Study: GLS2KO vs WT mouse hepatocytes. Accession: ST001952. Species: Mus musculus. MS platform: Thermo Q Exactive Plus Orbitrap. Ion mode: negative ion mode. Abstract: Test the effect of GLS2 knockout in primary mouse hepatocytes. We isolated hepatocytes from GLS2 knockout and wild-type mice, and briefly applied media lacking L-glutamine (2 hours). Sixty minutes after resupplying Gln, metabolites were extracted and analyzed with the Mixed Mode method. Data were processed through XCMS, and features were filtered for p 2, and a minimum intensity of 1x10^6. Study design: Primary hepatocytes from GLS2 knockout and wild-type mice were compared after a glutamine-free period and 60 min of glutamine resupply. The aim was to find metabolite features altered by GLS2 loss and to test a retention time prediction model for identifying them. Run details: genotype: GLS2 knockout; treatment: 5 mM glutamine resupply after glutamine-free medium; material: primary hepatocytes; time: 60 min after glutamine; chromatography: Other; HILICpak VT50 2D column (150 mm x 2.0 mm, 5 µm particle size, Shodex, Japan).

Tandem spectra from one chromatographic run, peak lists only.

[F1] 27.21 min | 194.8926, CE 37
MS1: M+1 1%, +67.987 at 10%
Ion m/z | abundance
:--- | :---
72.757 | 0.011
126.905 | 1.000
194.892 | 0.042

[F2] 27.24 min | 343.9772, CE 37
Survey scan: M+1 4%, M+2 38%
Ion m/z | abundance
:--- | :---
50.242 | 0.081
51.258 | 0.081
56.783 | 0.093
59.356 | 0.076
63.296 | 0.089
72.549 | 0.109
98.949 | 1.000
192.972 | 0.082

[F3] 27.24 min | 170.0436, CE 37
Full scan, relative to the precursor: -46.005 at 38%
Ion m/z | abundance
:--- | :---
52.975 | 0.052
102.056 | 1.000
111.116 | 0.055
116.097 | 0.068
150.033 | 0.064

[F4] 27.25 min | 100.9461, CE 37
Ion m/z | abundance
:--- | :---
84.951 | 0.043
100.946 | 1.000

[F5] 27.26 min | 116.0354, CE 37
Ion m/z | abundance
:--- | :---
66.897 | 0.085
73.072 | 0.107
89.015 | 1.000
102.945 | 0.081

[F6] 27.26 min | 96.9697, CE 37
Ion m/z | abundance
:--- | :---
69.451 | 0.058
78.959 | 1.000
85.478 | 0.055

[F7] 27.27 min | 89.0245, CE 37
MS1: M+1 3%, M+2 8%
Ion m/z | abundance
:--- | :---
52.711 | 0.063
55.521 | 0.055
68.955 | 0.055
72.551 | 0.077
80.366 | 0.054
85.418 | 0.065
89.025 | 1.000

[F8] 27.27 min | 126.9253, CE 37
Ion m/z | abundance
:--- | :---
126.905 | 1.000

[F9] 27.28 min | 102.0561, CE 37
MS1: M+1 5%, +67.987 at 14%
Ion m/z | abundance
:--- | :---
52.910 | 0.169
94.054 | 0.170
102.056 | 1.000

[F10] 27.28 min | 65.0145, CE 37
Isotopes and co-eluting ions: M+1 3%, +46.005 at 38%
Ion m/z | abundance
:--- | :---
64.007 | 0.081
65.014 | 1.000

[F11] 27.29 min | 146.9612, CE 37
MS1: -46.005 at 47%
Ion m/z | abundance
:--- | :---
51.803 | 0.849
53.232 | 0.910
64.778 | 0.765
71.278 | 0.846
76.060 | 0.828
80.835 | 0.817
100.736 | 1.000

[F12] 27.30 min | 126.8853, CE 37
Ion m/z | abundance
:--- | :---
126.905 | 1.000

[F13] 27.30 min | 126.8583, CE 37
Ion m/z | abundance
:--- | :---
126.905 | 1.000
127.050 | 0.006

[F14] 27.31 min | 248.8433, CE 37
Ion m/z | abundance
:--- | :---
98.949 | 1.000
112.986 | 0.020
126.905 | 0.110
248.843 | 0.170

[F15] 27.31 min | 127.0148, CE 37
Ion m/z | abundance
:--- | :---
126.905 | 1.000
127.051 | 0.008

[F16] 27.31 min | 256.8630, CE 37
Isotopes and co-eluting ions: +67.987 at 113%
Ion m/z | abundance
:--- | :---
53.155 | 0.019
53.675 | 0.020
76.505 | 0.020
126.905 | 1.000
130.626 | 0.021
132.421 | 0.021
216.291 | 0.021
231.591 | 0.023
251.700 | 0.024

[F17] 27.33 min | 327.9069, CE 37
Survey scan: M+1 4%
Ion m/z | abundance
:--- | :---
126.905 | 1.000

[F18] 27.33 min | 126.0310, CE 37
Ion m/z | abundance
:--- | :---
52.609 | 0.482
65.632 | 0.564
71.352 | 0.521
74.723 | 0.573
106.435 | 0.488
126.031 | 1.000

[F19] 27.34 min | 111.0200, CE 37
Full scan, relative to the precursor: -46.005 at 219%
Ion m/z | abundance
:--- | :---
68.458 | 0.500
93.386 | 0.476
97.625 | 0.576
111.020 | 1.000

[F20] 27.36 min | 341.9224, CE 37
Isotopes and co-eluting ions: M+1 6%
Ion m/z | abundance
:--- | :---
63.719 | 0.015
71.186 | 0.079
83.381 | 0.014
86.732 | 0.017
100.942 | 0.013
107.503 | 0.015
126.905 | 1.000
187.979 | 0.015

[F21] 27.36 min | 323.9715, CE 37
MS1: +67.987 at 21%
Ion m/z | abundance
:--- | :---
63.908 | 0.038
103.924 | 0.038
120.025 | 0.039
126.905 | 1.000
171.008 | 0.046
174.078 | 0.052
237.806 | 0.040
251.950 | 0.053

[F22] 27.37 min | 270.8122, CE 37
Ion m/z | abundance
:--- | :---
54.035 | 0.016
61.759 | 0.015
72.320 | 0.035
89.358 | 0.017
126.905 | 1.000
148.214 | 0.016
170.322 | 0.016

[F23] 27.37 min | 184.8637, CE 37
Ion m/z | abundance
:--- | :---
83.359 | 0.055
94.328 | 0.054
126.905 | 1.000
184.864 | 0.539

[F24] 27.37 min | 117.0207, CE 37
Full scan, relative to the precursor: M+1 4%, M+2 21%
Ion m/z | abundance
:--- | :---
73.029 | 0.715
90.010 | 0.139
117.021 | 1.000

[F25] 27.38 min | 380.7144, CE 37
Ion m/z | abundance
:--- | :---
70.986 | 0.017
126.905 | 1.000
380.715 | 0.152

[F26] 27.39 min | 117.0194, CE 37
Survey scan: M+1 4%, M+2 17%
Ion m/z | abundance
:--- | :---
66.959 | 0.066
73.029 | 1.000
90.010 | 0.112
117.021 | 0.944

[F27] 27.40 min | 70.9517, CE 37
Ion m/z | abundance
:--- | :---
50.082 | 0.864
50.276 | 0.912
50.289 | 0.938
50.356 | 0.841
51.800 | 0.879
53.049 | 0.898
53.390 | 0.921
53.800 | 0.923
53.958 | 0.828
54.330 | 0.916
56.334 | 0.949
56.891 | 0.802
58.763 | 0.892
59.758 | 0.851
60.528 | 0.834
63.689 | 1.000
65.030 | 0.904
67.433 | 0.835

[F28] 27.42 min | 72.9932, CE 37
Ion m/z | abundance
:--- | :---
72.355 | 1.000
72.993 | 0.979

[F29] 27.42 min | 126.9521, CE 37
Ion m/z | abundance
:--- | :---
126.905 | 1.000

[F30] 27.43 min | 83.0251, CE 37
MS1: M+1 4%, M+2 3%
Ion m/z | abundance
:--- | :---
53.107 | 0.029
54.706 | 0.025
72.341 | 0.044
83.025 | 1.000
